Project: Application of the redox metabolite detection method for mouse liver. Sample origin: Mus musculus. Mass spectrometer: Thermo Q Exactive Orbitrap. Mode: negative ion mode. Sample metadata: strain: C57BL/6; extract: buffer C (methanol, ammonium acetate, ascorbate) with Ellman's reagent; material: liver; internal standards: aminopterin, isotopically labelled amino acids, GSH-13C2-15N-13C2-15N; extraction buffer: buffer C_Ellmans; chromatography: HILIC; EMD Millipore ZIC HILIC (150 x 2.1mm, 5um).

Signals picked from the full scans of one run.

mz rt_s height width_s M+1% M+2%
613.802 1178 5.5e4 25 - -
134.986 1178 5.1e4 97 - -
686.280 1178 4.5e4 13 - -
789.408 1178 3.9e4 8 - -
348.888 1178 3.6e4 32 - -
456.857 1178 3.3e4 14 - -
683.443 1178 3.0e4 13 68 -
438.866 1178 2.7e4 26 - -
852.716 1178 2.7e4 6 - -
154.087 1178 2.5e4 44 - -
507.836 1178 2.5e4 35 - -
685.779 1179 2.0e5 26 - -
791.744 1179 1.2e5 27 - -
652.791 1179 7.7e4 33 - -
864.723 1179 4.7e4 32 - -
874.704 1179 3.3e4 21 - -
93.019 1179 2.6e4 24 - -
86.025 1179 2.5e4 38 - -
401.871 1181 7.7e4 42 - -
144.976 1181 1.6e5 44 - -
559.816 1181 1.6e5 30 - -
738.760 1181 1.5e5 30 - -
844.728 1181 9.3e4 27 - -
386.881 1181 5.1e4 37 - -
735.753 1181 4.5e4 27 - -
715.756 1181 4.2e4 36 - -
272.922 1181 3.9e4 9 - -
894.702 1181 3.5e4 26 - -
246.942 1181 3.4e4 5 - -
772.250 1181 3.1e4 12 - -
93.001 1181 2.7e4 27 - -
312.914 1182 3.1e5 47 - -
229.935 1182 3.3e4 39 - -
184.968 1183 3.3e5 41 - -
546.824 1183 2.9e5 40 - -
718.764 1183 2.6e5 32 - -
930.694 1183 2.2e5 29 - -
665.781 1183 1.9e5 29 - -
771.748 1183 1.3e5 29 - -
908.709 1183 6.9e4 20 - -
609.790 1183 4.8e4 11 - -
754.088 1183 4.1e4 21 - -
895.374 1183 3.7e4 20 - -
732.095 1183 3.5e4 12 - -
746.748 1183 3.2e4 6 - -
821.720 1183 3.0e4 18 59 -
792.246 1183 2.7e4 23 - -
257.982 1184 2.7e5 3 - -
416.947 1184 2.2e5 3 16 -
632.795 1184 1.8e5 31 - -
166.958 1184 1.4e5 36 - -
456.940 1184 1.3e5 3 10 -
364.991 1184 1.2e5 2 - -
259.984 1184 8.2e4 5 - -
523.820 1184 7.1e4 9 - -
343.968 1184 6.9e4 3 - -
426.938 1184 3.5e4 5 - -
970.688 1184 3.5e4 36 - -
522.911 1184 3.0e4 5 - -
402.873 1184 2.9e4 24 - -
598.810 1184 2.8e4 23 - -
696.774 1184 2.5e4 5 - -
924.678 1184 2.4e4 14 - -
268.924 1186 2.1e5 47 - -
877.713 1186 9.5e4 24 - -
401.370 1186 7.5e4 29 - -
950.693 1186 5.0e4 24 - -
613.300 1186 3.8e4 26 - -
898.210 1186 3.0e4 9 - -
568.815 1186 3.0e4 8 - -
189.943 1186 2.8e4 33 - -
824.729 1187 3.5e5 33 13 -
94.993 1187 2.8e5 26 - -
897.709 1187 8.4e4 27 - -
80.012 1187 6.2e4 41 - -
439.863 1187 5.3e4 33 - -
666.282 1187 4.7e4 23 50 -
838.062 1187 4.5e4 21 - -
526.828 1187 3.8e4 6 - -
767.419 1187 3.0e4 6 - -
484.851 1187 2.4e4 20 - -
368.384 1188 5.0e4 35 74 -
633.297 1188 3.5e4 29 - -
115.076 1189 2.8e5 15 - -
348.388 1189 6.0e4 32 - -
802.741 1189 5.5e4 20 - -
220.147 1189 3.6e4 14 - -
719.768 1189 3.1e4 29 - -
303.902 1189 3.0e4 3 - -
841.719 1189 3.0e4 20 - -
560.317 1189 2.7e4 20 76 -
878.712 1189 2.6e4 14 - -
825.231 1189 2.5e4 12 - -
873.383 1190 3.8e4 23 - -
931.697 1190 2.9e4 20 - -
227.072 1190 2.9e4 5 - -
403.875 1191 2.7e4 7 - -
306.985 1192 2.0e5 3 14 -
257.982 1192 1.5e5 3 - -
416.947 1192 1.2e5 3 18 -
364.991 1192 8.3e4 3 - -
576.803 1192 5.5e4 38 - -
96.977 1192 5.0e4 41 - -
788.737 1192 4.7e4 33 - -
343.967 1192 4.1e4 5 - -
768.740 1192 3.1e4 32 - -
182.010 1192 2.8e4 51 - -
726.751 1193 4.5e4 17 - -
470.838 1193 3.6e4 9 - -
450.842 1194 6.2e4 44 - -
306.985 1195 2.1e5 4 - -
257.981 1195 1.4e5 3 12 9
115.004 1195 7.0e4 8 - -
364.991 1195 5.2e4 4 20 -
478.858 1195 4.9e4 44 - -
259.984 1195 4.6e4 3 - -
746.748 1195 4.3e4 11 - -
275.013 1195 4.0e4 5 - -
640.782 1195 3.7e4 14 40 -
397.964 1195 3.7e4 3 - -
152.989 1195 3.6e4 12 - -
779.734 1195 3.6e4 15 - -
384.876 1195 3.4e4 5 - -
145.014 1195 3.2e4 6 - -
693.765 1195 3.1e4 12 - -
419.867 1195 2.9e4 9 - -
199.098 1195 2.8e4 24 - -
230.936 1195 2.5e4 19 - -
241.145 1195 2.4e4 17 - -
673.769 1196 4.0e4 11 - -
408.855 1198 1.1e5 12 - -
375.869 1198 6.4e4 12 - -
840.706 1198 5.2e4 12 - -
180.958 1198 2.6e4 33 - -
617.777 1198 2.4e4 6 - -
116.929 1199 2.3e5 59 - -
567.802 1199 3.7e4 5 - -
946.670 1199 3.6e4 9 - -
620.786 1199 3.6e4 14 - -
628.773 1201 7.9e4 11 - -
355.873 1201 7.3e4 12 - -
734.738 1201 5.4e4 11 - -
668.765 1201 3.0e4 11 - -
117.929 1201 2.6e4 17 - -
522.806 1202 9.5e4 12 - -
562.800 1202 6.2e4 12 - -
456.835 1202 1.2e5 12 - -
405.847 1202 3.4e4 8 - -
246.904 1202 2.6e4 12 - -
644.746 1203 3.8e4 9 - -
416.842 1204 2.3e5 11 5 7
425.843 1204 3.8e4 3 - -
352.865 1204 3.4e4 12 - -
372.861 1204 3.4e4 9 - -
328.888 1204 2.5e4 6 - -
244.906 1205 3.2e5 17 - -
350.870 1205 2.1e5 14 - -
578.774 1205 3.1e4 11 - -
413.834 1205 2.8e4 4 - -
424.829 1206 2.5e4 9 - -
310.878 1207 2.4e5 14 - -
538.780 1207 5.2e4 12 - -
363.860 1207 3.1e4 9 - -
410.825 1207 2.9e4 14 - -
194.952 1207 2.9e4 35 - -
250.948 1207 2.7e4 12 - -
450.817 1207 2.6e4 12 - -
472.809 1208 6.4e4 9 - -
554.755 1208 3.6e4 11 - -
344.853 1208 3.2e4 14 - -
115.076 1208 3.2e5 18 - -
432.816 1208 1.2e5 12 - -
178.934 1208 7.0e4 26 - -
488.782 1208 4.8e4 14 - -
222.924 1208 2.8e4 33 - -
322.896 1208 2.4e4 11 - -
416.947 1210 5.5e4 4 - -
206.911 1210 2.8e4 26 - -
404.842 1210 2.5e4 9 - -
306.985 1211 1.8e5 3 13 11
366.845 1211 1.3e5 14 - -
257.982 1211 1.3e5 3 - -
364.991 1211 6.8e4 3 20 -
426.937 1211 2.7e4 3 - -
362.993 1211 2.7e4 6 - -
94.993 1211 3.1e5 20 - -
152.989 1211 4.1e4 21 - -
282.903 1211 3.7e4 16 - -
570.729 1211 2.9e4 14 - -
504.756 1213 4.5e4 14 - -
328.850 1213 3.2e4 9 - -
260.880 1214 2.6e5 51 - -
382.818 1214 1.1e5 24 - -
448.790 1214 9.8e4 15 - -
586.703 1214 3.6e4 9 - -
384.817 1214 3.1e4 11 - -
426.799 1214 2.9e4 15 - -
168.013 1216 2.6e4 36 - -
151.077 1216 2.5e4 36 - -
262.878 1217 4.2e4 27 - -
364.991 1219 1.0e5 3 - -
275.013 1219 4.7e4 9 - -
259.985 1219 3.3e4 6 - -
426.938 1219 3.1e4 6 - -
522.727 1219 2.4e4 11 - -
342.826 1220 1.7e5 42 - -
115.076 1222 2.8e5 14 - -
197.003 1222 9.4e4 9 - -
362.993 1222 4.2e4 6 - -
124.007 1222 2.5e4 9 - -
184.968 1222 2.5e4 15 - -
121.029 1223 2.3e5 9 - -
344.824 1223 3.9e4 45 - -
464.764 1225 8.6e4 27 - -
96.977 1225 4.8e4 45 - -
100.986 1226 3.0e5 11 - -
466.762 1226 2.7e4 8 - -
89.024 1228 3.3e5 18 - -
198.905 1228 1.0e5 36 - -
139.976 1228 9.4e4 33 - -
222.885 1228 7.7e4 45 - -
162.948 1228 3.8e4 30 - -
376.800 1228 3.3e4 3 - -
602.677 1228 2.8e4 30 - -
131.071 1228 2.8e4 54 - -
276.854 1229 2.6e5 39 - -
400.790 1229 3.5e4 35 - -
480.738 1231 9.3e4 31 - -
374.774 1231 6.6e4 24 - -
360.798 1231 5.3e4 32 - -
416.764 1231 4.0e4 11 - -
294.826 1231 3.4e4 24 - -
536.704 1231 3.2e4 21 - -
314.851 1231 2.9e4 30 - -
94.993 1232 3.4e5 17 - -
358.800 1232 1.9e5 32 - -
118.958 1232 1.1e5 41 - -
154.916 1232 1.0e5 33 - -
278.852 1232 5.7e4 36 - -
520.730 1232 4.8e4 37 - -
618.652 1233 2.4e4 25 - -
95.986 1234 1.2e5 42 - -
292.828 1234 1.2e5 27 - -
398.792 1234 1.2e5 39 - -
238.859 1234 1.0e5 24 - -
134.047 1234 4.6e4 91 - -
259.984 1234 3.1e4 4 - -
498.710 1234 2.6e4 20 - -
306.985 1235 1.2e5 6 17 7
432.921 1235 1.1e5 6 18 -
257.981 1235 8.8e4 5 - -
197.003 1235 8.7e4 6 - -
364.991 1235 6.1e4 3 - -
362.993 1235 3.1e4 3 - -
482.736 1236 3.2e4 16 - -
216.916 1237 5.1e4 38 - -
172.926 1237 3.2e4 23 - -
414.766 1238 1.0e5 26 - -
336.818 1238 5.8e4 21 - -
430.740 1238 4.6e4 12 - -
74.968 1238 3.3e4 36 - -
458.746 1238 2.3e4 18 - -
121.029 1240 2.6e5 26 - -
496.712 1240 6.2e4 26 - -
232.905 1240 2.7e4 15 - -
320.844 1241 3.9e4 32 - -
117.955 1241 3.3e4 30 - -
254.863 1243 5.0e4 40 - -
552.678 1243 2.4e4 4 - -
162.940 1244 2.4e4 23 - -
298.877 1247 3.6e4 41 - -
176.028 1249 5.3e4 6 - -
364.991 1249 4.2e4 3 - -
174.041 1249 2.9e4 5 - -
124.007 1249 2.5e4 6 - -
306.985 1250 9.9e4 5 13 11
432.921 1250 6.9e4 5 - -
257.981 1250 6.1e4 5 - -
266.892 1250 2.5e4 5 - -
348.841 1250 2.4e4 6 - -
